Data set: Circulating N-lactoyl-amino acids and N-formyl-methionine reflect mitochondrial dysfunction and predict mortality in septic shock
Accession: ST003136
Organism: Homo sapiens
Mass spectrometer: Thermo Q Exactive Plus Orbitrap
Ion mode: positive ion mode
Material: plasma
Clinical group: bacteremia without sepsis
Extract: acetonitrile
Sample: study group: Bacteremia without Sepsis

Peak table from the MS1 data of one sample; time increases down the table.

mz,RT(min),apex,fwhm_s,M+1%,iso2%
255.047,7.15,3.7e4,20,-,-
204.135,7.17,5.6e5,13,9,-
166.086,7.17,9.8e4,26,-,-
225.124,7.17,8.7e4,8,-,-
242.090,7.17,7.3e4,18,-,-
192.033,7.17,7.0e4,24,-,-
144.102,7.17,6.4e4,24,-,-
80.579,7.17,3.8e4,13,-,-
80.634,7.17,3.6e4,12,-,-
120.081,7.19,5.2e4,28,-,-
120.011,7.21,1.3e5,27,-,-
735.714,7.21,1.0e5,15,80,-
120.066,7.23,3.4e5,26,5,-
239.002,7.23,1.7e5,35,-,-
302.135,7.23,1.6e5,21,15,-
281.049,7.23,1.3e5,38,-,-
80.523,7.23,5.9e4,15,-,-
188.092,7.23,4.9e4,61,-,-
257.180,7.23,4.4e4,6,-,-
109.060,7.25,3.4e5,26,-,-
93.065,7.25,3.3e5,41,-,-
196.118,7.25,3.2e5,10,8,-
133.061,7.25,1.8e5,28,-,-
90.055,7.25,1.6e5,57,-,-
106.050,7.25,1.6e5,27,-,-
182.081,7.25,8.9e4,27,-,-
78.046,7.25,7.5e4,27,-,-
251.160,7.25,7.5e4,8,-,-
254.975,7.25,4.2e4,60,-,-
293.092,7.25,3.7e4,16,-,-
298.138,7.25,3.3e4,9,-,-
76.039,7.28,9.9e4,31,-,-
241.026,7.28,3.6e4,8,-,-
290.171,7.30,9.3e4,6,-,-
184.074,7.32,1.7e5,17,-,-
258.663,7.32,6.7e4,9,33,-
304.187,7.34,5.3e4,7,-,-
304.162,7.36,2.6e5,9,-,-
279.155,7.41,1.0e5,13,-,-
288.167,7.41,5.5e4,9,-,-
119.082,7.41,4.9e4,67,-,-
132.077,7.41,3.7e4,19,-,-
290.146,7.41,3.4e4,7,-,-
451.005,7.41,3.3e4,52,-,-
99.067,7.43,8.6e4,359,-,-
184.108,7.43,8.0e4,14,-,-
276.156,7.45,8.6e4,10,-,-
262.140,7.45,6.6e4,9,-,-
226.988,7.47,4.9e4,52,-,-
258.980,7.52,3.4e4,51,-,-
144.928,7.54,4.6e5,54,-,-
168.946,7.54,1.7e5,68,-,-
142.939,7.54,7.5e4,70,-,-
184.920,7.54,6.5e4,53,-,-
318.060,7.54,4.0e4,251,-,-
204.148,7.56,2.6e5,10,-,-
234.918,7.56,1.4e5,66,-,-
158.129,7.56,8.1e4,12,-,-
172.108,7.56,6.5e4,10,-,-
188.116,7.56,6.0e4,5,-,-
226.905,7.56,6.0e4,44,-,-
160.902,7.56,5.9e4,52,-,-
250.892,7.56,5.7e4,53,-,-
375.224,7.56,5.1e4,5,-,-
274.910,7.56,4.6e4,47,-,-
71.060,7.56,4.3e4,13,-,-
244.166,7.58,6.2e4,10,-,-
399.145,7.65,2.4e5,21,15,-
250.949,7.65,4.7e4,51,-,-
146.926,7.65,3.5e4,56,-,-
186.912,7.67,1.6e5,51,-,-
357.123,7.67,4.2e4,16,-,-
186.996,7.71,3.4e4,47,-,-
457.021,7.73,3.9e4,78,-,-
164.930,7.76,5.1e5,49,-,-
180.904,7.76,1.3e5,44,-,-
313.120,7.76,8.4e4,9,35,-
188.140,7.80,2.3e5,10,9,-
236.998,7.84,9.3e4,51,-,-
361.020,7.84,7.7e4,48,-,-
279.686,7.84,4.9e4,16,36,-
202.886,7.84,4.8e4,48,-,-
174.124,7.86,1.6e5,16,-,-
262.907,7.86,8.7e4,40,-,-
284.889,7.86,4.9e4,45,-,-
221.150,7.91,4.4e4,9,-,-
78.956,7.93,5.6e4,63,-,-
293.171,7.93,4.9e4,9,-,-
306.659,7.93,4.6e4,9,-,-
236.899,7.93,3.6e4,26,-,-
242.907,7.95,7.3e4,38,-,-
144.113,7.97,4.5e4,11,-,-
70.065,7.99,2.0e5,4,-,-
205.155,8.04,1.1e6,12,10,-
218.150,8.04,4.5e4,18,-,-
520.121,8.04,4.3e4,11,-,-
225.208,8.04,3.7e4,104,-,-
233.027,8.04,3.5e4,11,-,-
197.101,8.06,1.2e6,12,7,-
75.055,8.06,5.4e5,79,-,-
158.093,8.06,5.3e5,17,-,-
88.076,8.06,5.1e5,73,-,-
219.083,8.06,4.9e5,10,5,-
177.123,8.06,3.6e5,17,-,-
175.129,8.06,3.0e5,15,-,-
175.107,8.06,1.3e5,14,-,-
145.108,8.06,1.2e5,14,-,-
175.136,8.06,8.9e4,16,-,-
235.057,8.06,8.8e4,11,-,-
175.099,8.06,7.8e4,15,-,-
295.078,8.06,6.6e4,11,-,-
175.147,8.06,6.4e4,11,-,-
179.090,8.06,6.2e4,15,-,-
241.065,8.06,5.4e4,9,-,-
259.064,8.06,4.7e4,10,-,-
116.066,8.06,4.5e4,6,-,-
259.075,8.06,4.5e4,9,-,-
283.025,8.06,4.3e4,6,-,-
133.092,8.06,4.2e4,9,-,-
491.168,8.06,4.1e4,12,-,-
325.047,8.06,4.0e4,6,-,-
542.102,8.06,3.7e4,9,-,-
393.194,8.06,3.5e4,6,-,-
175.125,8.08,4.5e5,16,-,-
117.074,8.08,3.1e5,7,14,-
177.061,8.08,2.8e5,28,-,-
213.075,8.08,1.7e5,14,-,-
217.053,8.08,8.3e4,15,-,-
371.213,8.08,6.5e4,9,-,-
253.096,8.08,6.3e4,12,-,-
175.095,8.08,6.1e4,14,-,-
297.020,8.08,4.8e4,33,-,-
193.035,8.08,4.0e4,16,-,-
70.065,8.10,4.7e5,16,-,-
175.196,8.10,1.1e5,19,-,-
175.091,8.10,8.3e4,14,-,-
73.063,8.10,5.0e4,11,-,-
87.079,8.10,4.6e4,19,-,-
127.098,8.12,7.3e5,15,6,-
246.181,8.12,5.0e5,7,12,-
112.087,8.12,1.6e5,17,-,-
349.231,8.12,1.5e5,11,-,-
157.108,8.12,1.0e5,10,-,-
85.076,8.12,1.0e5,29,-,-
275.038,8.12,6.0e4,29,-,-
114.103,8.12,5.4e4,16,-,-
129.114,8.12,5.3e4,14,-,-
146.093,8.12,4.1e4,14,-,-
191.139,8.14,9.3e5,15,11,-
99.055,8.14,1.8e5,10,-,-
252.134,8.14,1.2e5,9,-,-
97.076,8.14,1.1e5,53,-,-
159.096,8.14,4.9e4,17,-,-
173.103,8.14,4.5e4,28,-,-
111.092,8.14,4.4e4,58,-,-
230.140,8.14,3.5e4,22,-,-
726.722,8.14,3.3e4,9,-,-
205.092,8.16,2.9e5,11,-,-
116.107,8.16,2.7e5,6,-,-
359.164,8.16,1.3e5,10,-,-
311.035,8.16,1.3e5,20,-,-
207.051,8.16,1.1e5,16,-,-
273.080,8.16,9.2e4,21,-,-
147.107,8.16,9.0e4,5,-,-
303.069,8.16,8.5e4,11,-,-
74.024,8.16,8.0e4,16,-,-
351.198,8.16,7.7e4,9,-,-
345.149,8.16,7.2e4,16,-,-
98.060,8.16,6.7e4,84,-,-
116.066,8.16,6.4e4,12,-,-
159.611,8.16,5.9e4,6,-,-
239.106,8.16,4.8e4,26,-,-
135.102,8.16,4.6e4,46,-,-
365.188,8.16,4.3e4,10,-,-
281.088,8.16,4.1e4,15,-,-
479.123,8.16,3.3e4,10,-,-
191.077,8.18,1.0e6,19,9,-
183.110,8.18,5.7e5,10,7,-
117.074,8.18,4.9e5,9,-,-
144.102,8.18,3.0e5,18,-,-
175.144,8.18,1.2e5,14,-,-
170.098,8.18,7.0e4,14,-,-
199.084,8.18,6.8e4,10,-,-
221.066,8.18,5.8e4,9,-,-
492.114,8.18,5.8e4,26,-,-
112.076,8.18,5.1e4,21,-,-
373.179,8.18,4.8e4,10,-,-
245.085,8.18,4.7e4,10,-,-
279.203,8.18,4.2e4,7,-,-
499.132,8.18,3.3e4,12,-,-
148.116,8.20,8.4e5,20,6,-
98.096,8.20,7.7e5,7,6,-
102.091,8.20,7.0e5,20,6,-
113.107,8.20,2.9e5,9,-,-
128.071,8.20,2.7e5,9,-,-
99.092,8.20,2.5e5,18,-,-
289.053,8.20,1.3e5,20,-,-
231.069,8.20,9.4e4,23,-,-
142.086,8.20,9.1e4,11,-,-
143.118,8.20,9.0e4,16,-,-
514.097,8.20,8.4e4,25,-,-
85.065,8.20,6.7e4,12,-,-
293.218,8.20,5.3e4,10,-,-
337.182,8.20,5.1e4,10,-,-
144.138,8.20,4.4e4,7,-,-
485.143,8.20,3.8e4,19,-,-
190.157,8.20,3.7e4,11,-,-
116.083,8.20,3.6e4,10,-,-
185.069,8.22,1.2e5,16,-,-
171.053,8.22,7.4e4,24,-,-
130.092,8.22,5.2e4,14,-,-
125.107,8.22,3.9e4,15,-,-
169.095,8.24,1.2e6,18,-,-
114.091,8.24,4.5e5,7,-,-
129.102,8.24,2.7e5,21,-,-
179.128,8.24,1.8e5,9,15,-
357.249,8.24,1.0e5,10,-,-
157.108,8.24,7.4e4,12,-,-
116.075,8.24,7.1e4,35,-,-
116.074,8.24,5.5e4,30,-,-
101.107,8.24,4.6e4,21,-,-
477.150,8.24,3.6e4,18,-,-
75.055,8.26,5.1e5,14,-,-
155.079,8.26,3.1e5,33,-,-
260.197,8.26,1.8e5,9,-,-
148.110,8.26,9.5e4,19,-,-
147.107,8.26,8.2e4,18,-,-
147.108,8.26,6.0e4,16,-,-
146.081,8.26,5.9e4,501,-,-
175.043,8.26,5.9e4,7,-,-
117.102,8.26,5.4e4,21,-,-
87.046,8.28,4.5e4,40,-,-
134.101,8.33,5.2e5,49,-,-
175.112,8.33,2.2e5,14,-,-
133.093,8.33,5.0e4,38,-,-
297.041,8.33,4.7e4,24,-,-
247.043,8.33,4.2e4,21,-,-
117.068,8.33,3.4e4,33,-,-
536.078,8.35,4.5e4,24,-,-
116.067,8.37,6.4e4,30,-,-
128.954,8.39,9.3e5,13,-,-
134.094,8.39,7.0e4,31,-,-
114.092,8.41,5.1e5,178,-,-
144.982,8.41,2.7e5,271,-,-
175.113,8.41,1.5e5,10,-,-
146.980,8.41,1.1e5,261,-,-
98.071,8.41,7.7e4,351,-,-
133.092,8.41,6.9e4,22,-,-
185.128,8.41,4.2e4,8,-,-
163.108,8.43,6.3e4,40,-,-
142.939,8.50,4.7e4,218,-,-
128.954,8.60,9.3e5,14,-,-
130.123,8.60,8.8e4,12,-,-
176.141,8.60,8.1e4,13,-,-
197.126,8.60,5.8e4,12,-,-
309.166,8.78,4.6e4,51,-,-
128.954,8.80,8.6e5,8,-,-
298.188,8.80,2.5e5,13,15,-
114.066,8.80,2.4e5,173,-,-
87.046,8.80,3.9e4,14,-,-
325.161,8.80,3.7e4,28,-,-
110.071,8.86,3.3e5,121,-,-
159.149,8.99,1.1e5,30,-,-
302.020,8.99,1.1e5,60,-,-
104.071,9.01,4.0e5,495,-,-
471.977,9.01,6.8e4,71,-,-
509.933,9.01,6.1e4,80,-,-
734.975,9.01,5.7e4,42,-,-
147.077,9.03,1.0e6,75,-,-
367.991,9.03,8.9e5,67,10,2
389.973,9.03,4.5e5,71,11,-
443.986,9.03,1.2e5,64,-,-
383.965,9.03,1.1e5,58,16,-
214.032,9.03,1.1e5,111,-,-
363.036,9.03,7.0e4,60,-,-
365.996,9.03,5.8e4,70,-,-
467.951,9.03,4.3e4,75,-,-
756.957,9.03,3.8e4,49,34,-
178.090,9.03,3.6e4,81,-,-
344.014,9.05,1.8e5,58,-,-
465.969,9.05,1.6e5,77,17,-
487.951,9.05,1.2e5,76,15,-
324.002,9.05,7.3e4,73,-,-
315.061,9.05,5.6e4,54,-,-
708.038,9.05,3.4e4,46,-,-
317.085,9.07,1.4e5,75,-,-
712.993,9.07,6.4e4,50,43,-
87.046,9.07,3.7e4,10,-,-
331.054,9.10,2.0e5,75,-,-
405.947,9.10,1.0e5,70,-,-
348.014,9.10,5.3e4,57,-,-
423.987,9.10,3.5e4,59,-,-
154.061,9.16,4.4e4,45,-,-
235.093,9.18,5.8e5,75,8,-
198.037,9.18,4.3e4,94,-,-
565.927,9.18,3.8e4,87,-,-
445.969,9.29,4.6e4,72,-,-
89.035,9.31,1.2e5,468,-,-
87.046,9.31,3.8e4,26,-,-
315.065,9.42,4.7e4,117,-,-
154.061,9.50,4.5e4,5,-,-
119.090,9.57,9.2e4,472,-,-
128.954,9.61,7.9e5,35,-,-
87.046,9.92,3.5e4,29,-,-
175.119,10.05,1.2e6,35,-,-
128.954,10.05,8.8e5,113,2,-
147.113,10.05,5.1e5,67,-,-
87.046,10.07,3.7e4,12,-,-
361.020,10.29,6.2e4,183,-,-
242.908,10.50,8.2e4,185,-,-
234.918,10.53,4.9e4,132,-,-
87.046,10.53,3.4e4,26,-,-
175.119,11.01,6.2e5,51,-,-
142.948,11.03,7.1e5,188,-,-
220.926,11.03,3.0e5,219,-,-
262.907,11.03,1.0e5,238,-,-
298.903,11.03,5.9e4,198,-,-
87.046,11.05,3.4e4,7,-,-
236.899,11.07,5.7e4,194,-,-
158.922,11.25,7.9e4,303,-,-
340.884,11.25,5.1e4,186,-,-
87.046,11.42,3.8e4,10,-,-
114.066,11.44,1.7e5,9,-,-
114.066,11.55,1.8e5,7,-,-
114.066,11.71,1.6e5,29,-,-
300.892,11.71,8.1e4,192,-,-
142.948,12.04,5.5e5,14,-,-
114.066,12.12,1.5e5,7,-,-
142.948,12.23,5.1e5,66,-,-
156.077,12.23,4.0e5,36,-,-
114.066,12.23,1.6e5,17,-,-
87.046,12.28,3.5e4,40,-,-
188.176,12.30,3.3e4,59,-,-
276.921,12.39,5.2e4,215,-,-
87.046,12.41,3.4e4,11,-,-
215.016,12.56,2.1e5,157,-,-
114.066,12.56,1.6e5,82,-,-
156.077,12.76,3.1e5,91,-,-
288.196,13.03,5.3e4,125,-,-
203.053,13.12,9.0e4,116,-,-
209.073,13.14,4.5e4,110,-,-
214.090,13.18,2.7e5,120,-,-
347.017,13.18,2.0e5,127,13,-
368.999,13.20,8.9e4,129,-,-
368.003,13.20,3.8e4,150,-,-
122.081,13.29,1.0e6,32,-,-
118.050,13.29,4.9e4,127,-,-
198.944,13.31,1.9e5,118,-,-
119.086,13.31,1.8e5,165,12,-
180.087,13.31,1.0e5,166,-,-
100.039,13.31,7.9e4,375,-,-
135.081,13.38,2.1e5,164,-,-
137.133,13.38,4.7e4,112,-,-
210.061,13.40,4.3e4,85,-,-
176.962,13.51,1.8e5,129,-,-
168.998,13.62,9.2e4,63,-,-
87.046,13.62,3.5e4,81,-,-
122.081,13.64,1.1e6,9,-,-
126.055,13.64,1.3e5,166,-,-
106.069,13.64,7.2e4,165,-,-
175.001,13.64,3.6e4,82,-,-
132.075,13.73,5.6e4,140,-,-
286.968,13.73,4.7e4,106,-,-
81.070,13.80,3.8e4,129,-,-
144.066,13.82,7.8e4,395,-,-
209.990,13.84,9.7e4,79,-,-
143.070,13.84,3.6e4,83,-,-
208.991,13.86,1.1e6,78,-,-
254.975,13.86,3.2e5,74,-,-
224.965,13.86,1.1e5,74,-,-
290.906,13.86,8.2e4,78,-,-
88.039,13.86,4.4e4,110,-,-
274.932,13.89,1.2e5,79,-,-
145.050,13.89,4.8e4,86,-,-
85.029,13.89,4.1e4,110,-,-
220.991,13.89,3.7e4,66,-,-
215.093,13.89,3.5e4,124,-,-
113.060,13.93,3.7e4,100,-,-
161.024,13.97,3.9e5,69,4,4
210.988,14.02,7.5e4,79,-,-
124.039,14.02,7.2e4,244,-,-
316.979,14.02,6.9e4,96,-,-
96.995,14.02,5.5e4,71,-,-
279.030,14.02,4.0e4,77,-,-
122.060,14.06,4.0e4,129,-,-
165.055,14.08,4.4e4,7,-,-
256.973,14.08,4.1e4,67,-,-
317.173,14.11,8.7e4,9,-,-
250.988,14.11,7.4e4,14,-,-
186.107,14.11,4.2e4,145,-,-
318.939,14.13,1.8e5,34,19,10
295.191,14.13,1.6e5,5,-,-
263.056,14.13,1.6e5,122,-,-
199.009,14.13,1.3e5,74,-,-
240.000,14.13,1.3e5,73,-,-
88.058,14.13,1.0e5,95,-,-
174.973,14.13,9.9e4,69,-,-
240.998,14.13,9.6e4,79,-,-
382.200,14.13,9.3e4,81,-,-
101.035,14.13,8.4e4,491,-,-
